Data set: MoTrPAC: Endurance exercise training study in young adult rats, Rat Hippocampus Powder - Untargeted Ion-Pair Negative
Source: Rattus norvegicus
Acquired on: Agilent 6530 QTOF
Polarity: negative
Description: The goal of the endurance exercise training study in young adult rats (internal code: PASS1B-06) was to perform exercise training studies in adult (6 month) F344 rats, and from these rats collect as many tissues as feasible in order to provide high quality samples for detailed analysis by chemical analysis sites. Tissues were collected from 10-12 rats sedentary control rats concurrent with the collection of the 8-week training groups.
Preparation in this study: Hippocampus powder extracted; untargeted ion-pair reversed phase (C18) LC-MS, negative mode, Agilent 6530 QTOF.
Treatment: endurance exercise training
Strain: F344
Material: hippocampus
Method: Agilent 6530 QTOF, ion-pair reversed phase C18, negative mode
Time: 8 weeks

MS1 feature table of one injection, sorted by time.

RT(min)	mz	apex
14.70	475.332	1.3e3
14.70	399.320	1.1e3
14.70	813.237	9.3e2
14.72	728.260	2.6e3
14.72	327.192	2.1e3
14.72	667.617	1.9e3
14.72	727.636	1.7e3
14.72	526.311	1.5e3
14.72	1110.029	1.1e3
14.72	824.596	1.0e3
14.72	633.272	9.5e2
14.73	1129.142	4.0e3
14.73	494.290	2.6e3
14.73	871.239	1.6e3
14.73	528.470	1.3e3
14.73	1098.015	1.2e3
14.73	933.463	9.2e2
14.75	786.263	4.1e3
14.75	533.282	2.8e3
14.75	822.601	2.0e3
14.75	727.584	1.8e3
14.75	616.245	1.7e3
14.75	868.267	1.6e3
14.75	914.063	1.5e3
14.75	558.287	1.3e3
14.75	882.608	1.3e3
14.75	865.289	1.3e3
14.75	441.247	1.3e3
14.75	495.325	1.2e3
14.75	881.445	1.1e3
14.77	676.225	3.3e3
14.77	930.151	2.5e3
14.77	731.614	2.3e3
14.77	497.311	1.9e3
14.77	1015.127	1.6e3
14.77	571.849	1.5e3
14.77	846.179	1.5e3
14.77	728.640	1.2e3
14.77	788.608	1.2e3
14.77	762.209	1.1e3
14.77	1066.007	9.2e2
14.78	725.223	1.8e3
14.78	618.267	1.1e3
14.78	468.285	1.1e3
14.87	495.299	1.2e3
14.88	495.311	1.3e3
14.93	59.010	3.7e3
14.95	714.244	4.0e3
14.95	884.186	1.9e3
14.95	688.281	1.9e3
14.95	692.249	1.1e3
14.95	586.281	1.0e3
14.97	1026.493	2.9e3
14.97	969.158	1.1e3
14.98	826.219	1.2e3
14.98	692.303	1.0e3
15.00	1030.209	3.0e3
15.00	685.352	2.2e3
15.00	776.279	1.9e3
15.00	750.071	1.5e3
15.00	1129.587	1.5e3
15.00	143.992	1.2e3
15.00	471.262	1.2e3
15.00	756.212	9.2e2
15.00	655.261	9.2e2
15.03	573.304	2.2e3
15.03	657.271	1.9e3
15.03	1033.989	1.5e3
15.03	769.328	1.4e3
15.03	660.346	1.1e3
15.05	591.292	3.2e3
15.05	679.246	3.1e3
15.05	604.407	3.0e3
15.05	389.309	2.8e3
15.05	362.237	2.5e3
15.05	130.944	2.0e3
15.05	764.225	2.0e3
15.05	493.337	1.9e3
15.05	882.532	1.9e3
15.05	494.333	1.9e3
15.05	575.374	1.8e3
15.05	312.172	1.8e3
15.05	666.299	1.7e3
15.05	967.510	1.4e3
15.05	396.145	1.4e3
15.05	934.040	1.3e3
15.05	727.643	1.1e3
15.05	663.322	1.1e3
15.05	1019.153	1.1e3
15.05	402.297	9.2e2
15.07	337.206	2.7e3
15.07	656.831	2.5e3
15.07	679.304	2.5e3
15.07	594.132	2.3e3
15.07	327.196	2.3e3
15.07	767.259	2.2e3
15.07	679.109	2.1e3
15.07	297.153	2.0e3
15.07	653.231	1.6e3
15.07	852.238	1.6e3
15.07	849.064	1.6e3
15.07	1103.999	1.4e3
15.07	836.253	1.4e3
15.07	565.274	1.3e3
15.07	671.353	1.2e3
15.07	1019.019	1.1e3
15.07	738.207	1.1e3
15.07	568.351	1.0e3
15.07	543.308	1.0e3
15.08	405.261	3.6e3
15.08	568.256	2.9e3
15.08	996.740	2.8e3
15.08	826.787	2.8e3
15.08	741.809	2.7e3
15.08	470.262	2.6e3
15.08	730.620	2.6e3
15.08	975.496	2.3e3
15.08	647.323	2.1e3
15.08	764.086	2.1e3
15.08	667.625	2.0e3
15.08	1166.694	1.6e3
15.08	681.299	1.6e3
15.08	937.212	1.3e3
15.08	307.195	1.2e3
15.08	316.920	1.2e3
15.08	554.006	1.0e3
15.08	732.620	9.7e2
15.08	644.348	9.4e2
15.08	824.605	9.2e2
15.10	983.994	3.9e3
15.10	342.265	2.5e3
15.10	911.763	2.3e3
15.10	1081.719	2.0e3
15.10	727.374	1.6e3
15.10	982.021	1.5e3
15.10	568.314	1.2e3
15.10	542.305	1.2e3
15.10	472.003	1.1e3
15.10	711.384	9.9e2
15.10	378.240	9.6e2
15.20	741.808	3.2e3
15.20	826.786	2.9e3
15.20	1081.716	2.2e3
15.20	996.741	2.2e3
15.20	1166.693	2.1e3
15.20	570.328	2.1e3
15.20	589.390	1.7e3
15.20	497.315	1.6e3
15.20	743.408	1.4e3
15.20	573.421	1.2e3
15.20	720.370	1.1e3
15.20	498.315	1.0e3
15.22	527.335	3.6e3
15.22	801.234	3.2e3
15.22	611.272	2.1e3
15.22	607.337	1.9e3
15.22	549.322	1.6e3
15.22	1056.164	1.6e3
15.22	432.217	1.6e3
15.22	971.187	1.5e3
15.22	779.410	1.2e3
15.22	502.294	1.1e3
15.22	668.627	1.0e3
15.22	860.546	1.0e3
15.22	500.278	9.4e2
15.23	1008.224	3.6e3
15.23	716.258	3.4e3
15.23	543.327	2.7e3
15.23	458.349	2.6e3
15.23	648.249	2.4e3
15.23	1178.177	2.3e3
15.23	540.348	2.3e3
15.23	425.258	2.1e3
15.23	886.211	1.8e3
15.23	568.322	1.7e3
15.23	999.640	1.5e3
15.23	628.361	1.5e3
15.23	130.944	1.3e3
15.23	733.227	1.3e3
15.23	1141.143	1.3e3
15.23	713.356	1.2e3
15.23	818.203	1.2e3
15.23	760.426	1.2e3
15.23	461.364	1.2e3
15.23	158.119	1.0e3
15.23	566.500	9.6e2
15.25	1093.201	3.1e3
15.25	673.369	2.8e3
15.25	1189.661	2.6e3
15.25	750.317	1.9e3
15.25	469.286	1.9e3
15.25	631.336	1.9e3
15.25	652.384	1.8e3
15.25	670.392	1.8e3
15.25	568.333	1.5e3
15.25	586.340	1.3e3
15.25	493.337	1.2e3
15.25	482.333	1.2e3
15.25	744.368	1.2e3
15.25	566.346	1.0e3
